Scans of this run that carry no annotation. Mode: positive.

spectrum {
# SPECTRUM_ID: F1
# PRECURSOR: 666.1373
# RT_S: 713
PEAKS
663.549  100
664.554  51
505.336  12
447.291  12
117.088  11
233.172  9
175.128  8
365.135  7
157.116  7
363.254  6
}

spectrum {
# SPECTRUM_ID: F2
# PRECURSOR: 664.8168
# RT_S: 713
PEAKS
175.130  100
365.136  87
209.115  72
563.375  70
233.169  68
117.089  63
291.216  60
447.293  60
157.116  56
325.192  50
}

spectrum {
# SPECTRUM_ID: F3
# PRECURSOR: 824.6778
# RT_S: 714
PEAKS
255.229  100
824.681  31
256.231  29
821.643  17
135.110  10
283.276  9
299.253  9
822.664  8
337.102  8
511.399  8
}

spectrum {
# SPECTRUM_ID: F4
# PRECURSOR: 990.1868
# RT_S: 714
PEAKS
990.188  100
987.709  85
987.204  84
988.212  37
175.129  29
157.117  23
186.119  21
679.466  16
447.288  15
233.179  15
}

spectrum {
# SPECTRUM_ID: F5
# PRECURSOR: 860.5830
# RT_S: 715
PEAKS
792.597  100
793.601  53
123.110  13
857.655  13
860.572  12
525.838  11
453.829  10
157.122  10
407.365  10
505.322  9
}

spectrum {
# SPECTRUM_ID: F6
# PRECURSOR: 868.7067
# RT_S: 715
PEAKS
255.230  100
868.697  35
865.681  24
256.231  14
866.684  13
865.613  9
583.439  7
710.677  7
291.213  6
799.588  6
}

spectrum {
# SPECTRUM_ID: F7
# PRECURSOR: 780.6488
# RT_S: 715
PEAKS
255.229  100
283.259  65
256.235  37
778.599  15
226.945  12
299.251  12
297.271  11
161.090  10
107.084  10
137.133  9
}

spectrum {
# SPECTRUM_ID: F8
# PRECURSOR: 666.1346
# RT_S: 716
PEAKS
663.552  100
664.553  54
175.131  19
447.291  17
505.333  16
117.088  15
389.246  13
291.211  11
563.378  11
157.120  11
}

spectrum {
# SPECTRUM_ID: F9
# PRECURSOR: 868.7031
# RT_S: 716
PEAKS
255.229  100
866.662  38
868.707  35
256.234  31
866.734  17
133.085  13
865.638  11
299.260  10
865.687  10
283.259  10
}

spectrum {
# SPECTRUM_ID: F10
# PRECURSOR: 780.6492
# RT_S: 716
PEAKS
255.228  100
780.657  18
283.255  16
299.255  13
297.277  12
778.574  10
177.108  8
777.572  8
778.667  7
221.132  7
}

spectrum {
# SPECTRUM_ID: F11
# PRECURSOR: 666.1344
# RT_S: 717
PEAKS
663.552  100
664.554  64
117.087  27
505.333  26
563.375  24
175.130  22
447.293  22
233.172  22
621.416  19
244.162  14
}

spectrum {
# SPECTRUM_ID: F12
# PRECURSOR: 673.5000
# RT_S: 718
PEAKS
283.258  100
263.125  84
671.526  47
670.518  41
309.276  33
359.214  32
602.498  31
603.524  30
563.391  30
333.163  28
}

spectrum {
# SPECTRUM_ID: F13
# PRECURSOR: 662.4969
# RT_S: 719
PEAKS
175.129  100
233.172  81
117.088  67
505.336  65
447.293  62
311.291  52
621.413  52
309.278  49
389.249  45
563.371  34
}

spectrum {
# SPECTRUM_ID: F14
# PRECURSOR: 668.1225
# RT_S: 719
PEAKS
668.123  100
664.552  51
665.563  48
438.285  47
175.129  41
447.284  39
505.332  39
389.252  38
621.419  31
467.307  28
}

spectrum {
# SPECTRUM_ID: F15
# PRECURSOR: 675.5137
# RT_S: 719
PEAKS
365.134  100
283.261  42
337.103  39
675.510  28
673.503  16
359.218  8
672.521  7
325.273  6
199.131  6
243.098  6
}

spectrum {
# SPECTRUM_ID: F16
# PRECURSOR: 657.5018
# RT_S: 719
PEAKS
309.276  100
657.504  17
311.295  13
310.283  13
655.518  9
377.318  7
133.081  6
447.292  5
654.530  5
373.238  4
}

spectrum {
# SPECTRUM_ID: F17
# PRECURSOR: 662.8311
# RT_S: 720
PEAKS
233.170  100
117.087  98
447.291  93
175.130  77
505.332  61
563.376  59
621.417  57
389.249  54
309.273  52
310.279  51
}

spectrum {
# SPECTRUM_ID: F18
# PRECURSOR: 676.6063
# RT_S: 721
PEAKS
365.135  100
337.103  44
283.260  22
366.136  7
338.102  6
307.260  4
284.265  4
674.520  3
389.230  3
673.500  3
}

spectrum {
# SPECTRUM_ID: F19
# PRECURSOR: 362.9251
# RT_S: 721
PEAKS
163.072  100
105.029  74
158.961  15
106.033  12
243.093  9
283.816  8
164.075  7
249.056  6
361.221  6
149.021  6
}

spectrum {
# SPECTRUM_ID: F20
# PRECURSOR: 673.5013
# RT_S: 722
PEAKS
283.260  100
325.272  25
673.507  24
284.256  13
671.495  13
671.564  11
387.247  9
158.961  8
365.144  7
281.135  7
}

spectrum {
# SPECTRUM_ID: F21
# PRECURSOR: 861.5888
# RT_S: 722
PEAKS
792.597  100
793.600  46
859.672  12
794.605  11
525.351  8
351.226  7
149.130  6
853.597  6
247.826  6
662.614  6
}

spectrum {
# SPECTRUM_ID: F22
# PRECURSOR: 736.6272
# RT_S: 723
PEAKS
255.227  100
283.262  39
453.296  20
736.616  14
454.300  12
297.276  11
183.097  8
177.111  7
455.309  7
189.132  7
}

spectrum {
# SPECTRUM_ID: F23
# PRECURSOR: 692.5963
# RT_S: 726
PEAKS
255.231  100
283.262  41
667.449  32
667.787  29
284.266  18
690.582  18
297.276  17
689.518  16
133.092  15
309.272  14
}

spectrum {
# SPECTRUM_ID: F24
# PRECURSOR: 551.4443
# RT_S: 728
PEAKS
295.200  100
161.121  47
133.088  44
95.081  41
145.091  40
296.203  37
383.255  36
225.034  36
236.168  33
87.969  31
}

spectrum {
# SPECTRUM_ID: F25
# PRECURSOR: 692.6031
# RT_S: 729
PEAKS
255.229  100
283.261  32
297.276  27
309.278  23
256.233  23
668.116  23
667.463  21
667.781  16
690.509  13
284.267  11
}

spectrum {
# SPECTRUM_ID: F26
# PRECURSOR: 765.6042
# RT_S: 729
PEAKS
438.290  100
283.259  89
389.250  84
380.247  83
763.581  75
737.508  70
227.195  69
496.825  69
554.364  65
445.288  57
}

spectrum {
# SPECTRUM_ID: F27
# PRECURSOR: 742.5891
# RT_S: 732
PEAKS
742.585  100
739.595  84
740.600  52
739.505  19
307.255  18
395.376  18
455.314  17
603.515  17
286.178  15
456.252  15
}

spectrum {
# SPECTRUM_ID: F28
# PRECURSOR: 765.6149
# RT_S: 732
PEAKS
765.606  100
438.290  74
763.583  66
621.417  65
467.312  62
737.516  60
447.282  56
631.461  53
496.331  51
525.355  50
}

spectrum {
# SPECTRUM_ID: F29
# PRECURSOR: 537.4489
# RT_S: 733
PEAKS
537.448  100
282.277  13
107.080  8
501.363  8
407.209  7
195.141  7
181.157  6
145.104  6
115.120  6
161.109  6
}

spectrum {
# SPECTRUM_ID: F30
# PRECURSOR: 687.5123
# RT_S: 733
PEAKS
403.244  100
687.504  46
685.531  46
667.448  39
667.773  39
684.541  38
283.260  33
255.232  31
408.254  27
252.269  25
}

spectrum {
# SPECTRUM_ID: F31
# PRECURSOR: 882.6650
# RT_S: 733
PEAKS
882.674  100
311.289  25
880.713  23
880.639  21
879.737  21
879.677  20
337.105  19
404.293  15
599.443  14
343.223  12
}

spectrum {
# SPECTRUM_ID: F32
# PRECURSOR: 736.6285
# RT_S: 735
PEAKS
255.230  100
256.232  21
283.261  12
736.626  11
297.279  6
298.274  3
734.576  3
453.293  3
733.569  3
467.817  2
}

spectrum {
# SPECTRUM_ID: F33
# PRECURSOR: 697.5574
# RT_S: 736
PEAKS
697.558  100
695.580  26
631.466  17
401.227  10
309.273  9
413.263  8
255.229  8
694.612  7
183.099  7
256.230  7
}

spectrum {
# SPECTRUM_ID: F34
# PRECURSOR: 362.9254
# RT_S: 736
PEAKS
163.072  100
105.031  59
164.076  16
243.097  8
106.030  7
165.080  5
91.053  4
237.089  4
145.021  4
253.150  3
}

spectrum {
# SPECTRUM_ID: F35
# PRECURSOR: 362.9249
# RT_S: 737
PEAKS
163.073  100
105.030  45
243.094  23
164.075  22
119.078  7
169.122  7
361.145  6
106.032  6
90.969  6
111.111  5
}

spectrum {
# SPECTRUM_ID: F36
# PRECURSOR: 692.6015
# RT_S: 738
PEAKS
255.229  100
283.261  24
256.234  16
309.278  10
667.797  7
689.532  6
317.212  6
297.277  6
668.115  6
404.246  5
}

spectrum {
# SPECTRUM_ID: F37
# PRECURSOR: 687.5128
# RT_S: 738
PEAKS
403.244  100
687.516  96
283.261  45
685.542  34
667.781  29
282.276  26
117.086  18
447.290  17
545.855  16
186.124  14
}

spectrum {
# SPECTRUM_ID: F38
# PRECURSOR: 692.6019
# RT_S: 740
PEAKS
255.229  100
283.262  20
256.233  11
667.792  5
257.237  5
311.292  5
689.543  5
297.282  5
184.103  4
412.254  4
}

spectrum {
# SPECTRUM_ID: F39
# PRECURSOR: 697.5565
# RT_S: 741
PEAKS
697.558  100
695.583  19
694.600  8
695.533  8
387.250  6
631.466  6
255.230  6
413.260  5
383.215  5
226.951  5
}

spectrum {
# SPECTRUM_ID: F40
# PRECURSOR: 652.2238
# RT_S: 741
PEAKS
337.103  100
338.106  20
339.106  3
255.226  3
337.153  2
369.238  1
649.492  1
649.562  1
309.270  1
256.235  1
}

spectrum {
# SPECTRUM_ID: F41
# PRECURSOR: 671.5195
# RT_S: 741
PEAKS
387.248  100
671.523  67
667.786  36
668.118  22
366.145  12
669.516  12
447.289  11
667.456  11
367.361  10
388.254  9
}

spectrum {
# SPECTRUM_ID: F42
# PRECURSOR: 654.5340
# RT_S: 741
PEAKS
337.104  100
338.105  52
654.533  24
339.108  7
369.243  7
309.275  6
283.257  6
343.221  5
651.555  4
651.504  3
}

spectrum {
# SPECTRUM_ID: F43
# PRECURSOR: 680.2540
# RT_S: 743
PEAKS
365.134  100
337.103  44
366.138  23
338.109  9
367.138  5
503.322  2
677.509  2
505.337  2
367.213  2
339.106  2
}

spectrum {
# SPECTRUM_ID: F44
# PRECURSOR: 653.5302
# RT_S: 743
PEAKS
337.102  100
338.106  22
653.530  17
339.105  5
369.237  5
651.547  5
343.219  2
338.215  1
370.245  1
329.206  1
}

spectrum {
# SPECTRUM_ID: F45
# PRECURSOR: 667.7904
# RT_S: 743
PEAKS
667.787  100
665.557  42
233.172  22
621.413  21
365.133  20
583.386  19
505.335  17
389.251  17
331.207  16
563.374  15
}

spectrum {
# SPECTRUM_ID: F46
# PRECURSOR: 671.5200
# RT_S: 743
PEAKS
387.248  100
671.528  39
668.456  29
309.277  21
669.495  19
667.791  17
668.118  14
388.257  12
669.575  11
245.129  9
}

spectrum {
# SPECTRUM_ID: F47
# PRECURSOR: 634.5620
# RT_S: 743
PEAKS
283.259  100
255.229  33
284.264  28
631.488  12
632.504  11
161.128  9
227.198  8
583.914  7
81.067  7
632.593  7
}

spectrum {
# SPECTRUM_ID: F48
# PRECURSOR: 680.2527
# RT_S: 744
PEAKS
365.134  100
337.103  51
366.138  34
338.106  8
367.140  4
505.338  3
175.129  3
117.087  2
677.582  2
173.114  2
}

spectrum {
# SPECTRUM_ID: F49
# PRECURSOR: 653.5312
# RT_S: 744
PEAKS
337.102  100
653.530  22
338.106  17
651.550  6
339.102  3
329.207  2
651.503  2
369.233  1
177.111  1
371.253  1
}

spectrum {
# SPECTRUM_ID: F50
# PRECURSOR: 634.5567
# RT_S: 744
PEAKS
283.261  100
255.229  45
284.264  28
226.950  19
319.190  16
347.225  12
631.489  11
438.291  11
365.134  11
227.195  10
}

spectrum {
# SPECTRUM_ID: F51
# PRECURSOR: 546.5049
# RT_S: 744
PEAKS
283.262  100
284.267  22
227.194  11
337.097  9
338.104  6
527.392  5
487.312  5
282.976  4
228.201  4
255.230  4
}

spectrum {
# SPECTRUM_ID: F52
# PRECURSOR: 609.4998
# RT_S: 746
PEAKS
609.507  100
299.156  16
355.065  15
607.492  13
337.104  11
283.258  10
285.004  10
325.218  9
607.536  9
149.127  9
}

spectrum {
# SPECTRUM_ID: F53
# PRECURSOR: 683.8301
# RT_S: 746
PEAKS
366.137  100
117.087  74
365.136  64
447.296  59
175.129  55
389.251  49
233.172  47
115.072  44
679.458  44
157.118  43
}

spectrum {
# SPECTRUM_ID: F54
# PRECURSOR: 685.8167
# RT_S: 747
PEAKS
621.414  100
447.293  85
175.131  79
563.371  79
679.457  75
117.086  62
505.334  56
233.172  53
302.204  49
157.117  46
}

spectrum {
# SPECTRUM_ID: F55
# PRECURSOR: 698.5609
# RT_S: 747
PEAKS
698.566  100
695.584  30
696.576  15
159.117  12
307.267  8
289.094  6
233.081  6
383.238  6
338.101  6
215.130  6
}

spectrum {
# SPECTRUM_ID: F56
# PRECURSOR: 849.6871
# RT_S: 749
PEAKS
849.696  100
847.671  57
565.424  37
567.429  19
809.013  15
846.673  14
267.158  11
389.294  11
447.284  11
563.409  11
}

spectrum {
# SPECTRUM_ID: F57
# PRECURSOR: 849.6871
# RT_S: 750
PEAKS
849.695  100
847.670  45
565.418  24
846.640  15
845.671  15
365.126  13
585.453  12
135.118  11
177.126  11
826.837  11
}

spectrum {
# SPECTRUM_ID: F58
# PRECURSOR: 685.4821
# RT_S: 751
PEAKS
117.087  100
175.131  92
233.172  91
505.332  73
447.292  71
621.417  60
389.248  60
563.379  53
679.464  49
244.164  48
}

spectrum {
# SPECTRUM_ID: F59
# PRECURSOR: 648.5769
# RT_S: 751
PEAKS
337.103  100
255.230  35
338.107  11
256.234  5
283.263  4
309.277  2
135.121  2
319.188  1
177.109  1
257.234  1
}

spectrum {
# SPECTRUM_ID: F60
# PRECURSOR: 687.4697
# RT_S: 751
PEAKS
685.434  100
687.464  46
505.334  34
117.087  29
679.467  24
409.264  21
447.296  20
621.423  19
467.309  19
563.372  19
}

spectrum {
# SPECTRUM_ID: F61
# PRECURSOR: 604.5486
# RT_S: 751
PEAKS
255.232  100
365.130  43
255.194  12
283.260  12
291.118  11
147.114  10
337.110  6
128.150  6
145.095  6
261.116  6
}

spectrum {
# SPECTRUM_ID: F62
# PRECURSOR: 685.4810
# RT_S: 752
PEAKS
447.288  100
117.087  86
505.334  81
679.457  78
175.129  76
233.172  75
621.416  58
186.120  57
389.249  51
563.379  44
}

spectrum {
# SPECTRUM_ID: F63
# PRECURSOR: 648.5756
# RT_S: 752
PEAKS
337.102  100
255.229  55
338.109  12
256.233  6
283.260  4
319.187  3
151.107  2
309.276  2
133.088  2
299.252  1
}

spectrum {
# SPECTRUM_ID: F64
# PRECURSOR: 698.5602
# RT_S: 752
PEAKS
698.564  100
696.579  41
695.579  38
307.261  26
284.268  25
308.259  17
385.239  16
337.100  14
635.491  13
201.161  12
}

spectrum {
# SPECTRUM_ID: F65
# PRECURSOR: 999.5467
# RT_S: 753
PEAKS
337.103  100
685.427  16
338.101  14
226.950  6
997.703  3
339.111  3
686.438  3
337.055  2
287.171  2
115.071  2
}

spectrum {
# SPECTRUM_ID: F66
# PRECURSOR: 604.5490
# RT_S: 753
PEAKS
255.228  100
365.131  26
283.259  19
309.274  14
256.233  10
366.135  9
261.106  8
111.115  7
291.041  6
127.106  6
}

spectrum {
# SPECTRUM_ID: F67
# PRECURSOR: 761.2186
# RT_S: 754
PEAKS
175.130  100
233.171  76
737.511  50
117.088  50
447.297  47
679.455  44
115.073  43
505.334  42
496.327  39
349.256  37
}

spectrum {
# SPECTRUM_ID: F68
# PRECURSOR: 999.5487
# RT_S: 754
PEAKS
337.102  100
338.108  21
685.432  12
686.435  5
339.107  2
997.751  2
687.445  1
}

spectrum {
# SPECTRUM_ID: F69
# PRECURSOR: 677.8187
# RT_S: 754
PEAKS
365.134  100
663.452  98
607.391  46
337.102  44
664.459  28
366.137  21
551.327  12
608.392  11
338.102  9
233.171  6
}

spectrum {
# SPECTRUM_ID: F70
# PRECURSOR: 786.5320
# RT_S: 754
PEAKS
124.083  100
307.258  17
445.230  12
783.600  10
125.090  9
125.069  9
126.098  6
764.856  6
123.099  6
254.047  5
}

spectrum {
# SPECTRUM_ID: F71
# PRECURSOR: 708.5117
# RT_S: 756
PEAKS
365.133  100
607.391  50
551.325  45
663.457  36
664.454  33
495.263  29
608.390  27
366.139  24
552.336  20
705.566  13
}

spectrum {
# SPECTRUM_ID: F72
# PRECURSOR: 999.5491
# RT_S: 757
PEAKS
337.102  100
338.105  23
685.431  12
686.437  5
339.108  3
687.437  2
}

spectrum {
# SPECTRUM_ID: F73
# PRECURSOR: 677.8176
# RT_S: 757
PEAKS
663.451  100
607.388  39
365.133  27
664.454  22
337.103  18
608.394  11
551.326  9
366.139  5
495.263  3
552.330  2
}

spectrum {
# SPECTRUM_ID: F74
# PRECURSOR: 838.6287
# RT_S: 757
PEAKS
838.638  100
311.295  35
175.128  23
117.086  23
226.948  19
176.126  18
233.171  16
283.262  15
563.372  14
836.626  13
}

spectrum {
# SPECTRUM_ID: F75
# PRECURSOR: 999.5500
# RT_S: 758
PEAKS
337.102  100
338.106  19
685.436  11
686.438  4
339.106  2
687.449  1
}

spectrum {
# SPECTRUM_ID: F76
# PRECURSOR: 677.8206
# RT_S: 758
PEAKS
663.452  100
607.389  43
365.135  33
664.458  26
337.101  15
608.394  12
551.323  12
366.137  5
233.171  3
338.105  3
}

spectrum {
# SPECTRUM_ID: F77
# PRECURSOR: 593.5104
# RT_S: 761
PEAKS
593.510  100
591.490  5
283.264  5
295.195  3
94.061  3
195.095  2
183.205  2
233.026  2
294.010  2
591.439  2
}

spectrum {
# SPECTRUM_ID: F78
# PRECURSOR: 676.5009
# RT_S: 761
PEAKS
365.135  100
337.102  40
663.453  40
607.392  17
366.138  14
338.108  6
175.129  6
551.331  5
233.170  5
309.277  4
}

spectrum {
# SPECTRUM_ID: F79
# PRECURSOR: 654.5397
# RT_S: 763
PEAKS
337.102  100
338.106  41
654.538  17
339.107  5
652.558  4
651.555  4
651.521  4
369.238  3
133.096  3
283.254  2
}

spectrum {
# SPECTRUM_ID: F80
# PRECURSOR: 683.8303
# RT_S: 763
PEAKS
505.334  100
175.129  90
447.291  87
233.171  85
679.460  83
186.121  82
117.087  79
621.418  79
664.458  71
563.376  61
}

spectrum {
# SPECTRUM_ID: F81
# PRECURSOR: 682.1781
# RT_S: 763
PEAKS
365.135  100
337.103  49
663.453  41
366.137  30
175.130  27
233.171  26
607.391  25
117.087  25
505.333  22
664.456  21
}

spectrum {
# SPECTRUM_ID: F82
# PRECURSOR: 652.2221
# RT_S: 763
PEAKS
337.103  100
338.106  21
255.229  6
256.233  4
339.108  2
283.264  1
}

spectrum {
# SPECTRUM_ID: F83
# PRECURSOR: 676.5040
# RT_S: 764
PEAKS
365.134  100
337.102  57
663.456  20
366.135  12
607.387  10
338.107  10
175.130  7
551.325  5
226.949  4
674.517  3
}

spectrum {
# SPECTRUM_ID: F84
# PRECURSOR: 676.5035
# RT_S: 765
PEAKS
365.134  100
337.105  37
366.137  13
663.450  8
607.392  5
338.110  5
281.242  4
673.524  4
117.089  3
309.225  3
}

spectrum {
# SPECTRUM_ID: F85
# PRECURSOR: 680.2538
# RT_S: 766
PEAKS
365.134  100
337.102  48
495.268  17
366.138  14
551.328  13
607.389  13
563.378  10
621.416  9
117.087  8
447.291  8
}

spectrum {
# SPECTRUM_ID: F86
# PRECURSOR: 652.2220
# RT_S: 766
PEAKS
337.102  100
338.105  19
255.230  8
339.108  3
256.234  3
195.097  1
649.523  1
}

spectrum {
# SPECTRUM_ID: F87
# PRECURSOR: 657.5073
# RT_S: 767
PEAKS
654.533  100
317.171  95
655.534  58
309.275  35
311.297  30
307.259  24
653.528  16
308.260  15
361.229  14
372.258  12
}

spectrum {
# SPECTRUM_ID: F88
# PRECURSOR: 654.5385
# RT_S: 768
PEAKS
337.102  100
338.105  44
654.539  33
651.548  16
317.167  8
339.115  7
652.561  6
307.258  6
283.259  4
652.528  4
}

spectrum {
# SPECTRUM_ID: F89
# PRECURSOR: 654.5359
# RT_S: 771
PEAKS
337.102  100
338.104  34
654.535  12
652.556  8
317.172  7
651.554  6
283.259  4
307.263  3
339.112  3
121.094  3
}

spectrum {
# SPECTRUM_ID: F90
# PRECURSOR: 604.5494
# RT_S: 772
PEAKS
255.229  100
365.132  19
283.260  18
256.233  15
295.198  9
366.136  8
195.119  5
319.183  5
601.430  5
602.475  5
}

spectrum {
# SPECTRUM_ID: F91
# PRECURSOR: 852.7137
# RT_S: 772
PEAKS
283.261  100
337.105  58
539.442  38
849.683  31
852.723  27
850.692  21
284.267  19
567.440  17
850.630  14
133.082  14
}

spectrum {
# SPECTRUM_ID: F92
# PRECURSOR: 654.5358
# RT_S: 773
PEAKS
337.103  100
338.105  46
654.537  11
652.556  10
651.550  10
339.107  8
343.217  6
307.263  4
317.169  3
371.255  2
}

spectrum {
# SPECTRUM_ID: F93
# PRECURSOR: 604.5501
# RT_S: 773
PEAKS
255.229  100
256.230  18
283.263  11
261.136  6
365.132  6
261.108  5
309.278  4
295.202  4
291.191  4
319.187  3
}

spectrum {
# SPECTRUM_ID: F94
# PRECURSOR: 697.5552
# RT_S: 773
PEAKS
697.551  100
695.564  36
307.261  34
385.227  28
695.516  22
411.286  19
117.086  16
337.105  15
233.165  13
412.290  13
}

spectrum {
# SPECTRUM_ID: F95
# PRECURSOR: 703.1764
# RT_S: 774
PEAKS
365.133  100
307.262  34
701.529  33
175.132  24
283.259  16
226.949  13
563.374  12
679.467  12
163.072  11
505.323  11
}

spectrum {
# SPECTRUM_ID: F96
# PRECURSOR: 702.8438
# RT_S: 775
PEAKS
365.134  100
307.263  39
699.546  33
621.409  20
619.398  20
233.169  20
447.292  17
349.257  14
371.237  13
175.125  13
}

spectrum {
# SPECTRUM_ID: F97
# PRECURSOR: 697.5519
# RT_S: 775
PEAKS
697.557  100
695.581  46
385.229  34
695.544  32
307.258  30
411.279  16
695.498  15
694.593  15
326.214  15
387.246  13
}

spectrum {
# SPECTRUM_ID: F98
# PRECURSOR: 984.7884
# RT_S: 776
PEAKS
283.260  100
984.790  39
121.100  17
503.401  16
89.058  15
284.262  13
669.451  10
777.444  10
461.288  10
981.720  10
}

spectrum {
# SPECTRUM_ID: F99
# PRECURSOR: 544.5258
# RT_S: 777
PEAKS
283.259  100
337.104  25
255.228  16
284.263  13
107.068  9
285.272  9
98.912  9
262.262  9
134.999  8
234.081  7
}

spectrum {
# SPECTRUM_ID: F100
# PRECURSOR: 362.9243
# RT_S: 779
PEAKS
163.072  100
105.029  69
243.096  29
164.075  26
106.033  18
90.972  9
95.047  8
152.136  7
90.993  6
158.957  4
}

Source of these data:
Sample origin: Homo sapiens
MS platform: maXis
Study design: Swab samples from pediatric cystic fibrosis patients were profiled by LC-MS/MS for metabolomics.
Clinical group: pediatric cystic fibrosis
Method: maXis LC-MS/MS
Data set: Pediatric CF samples
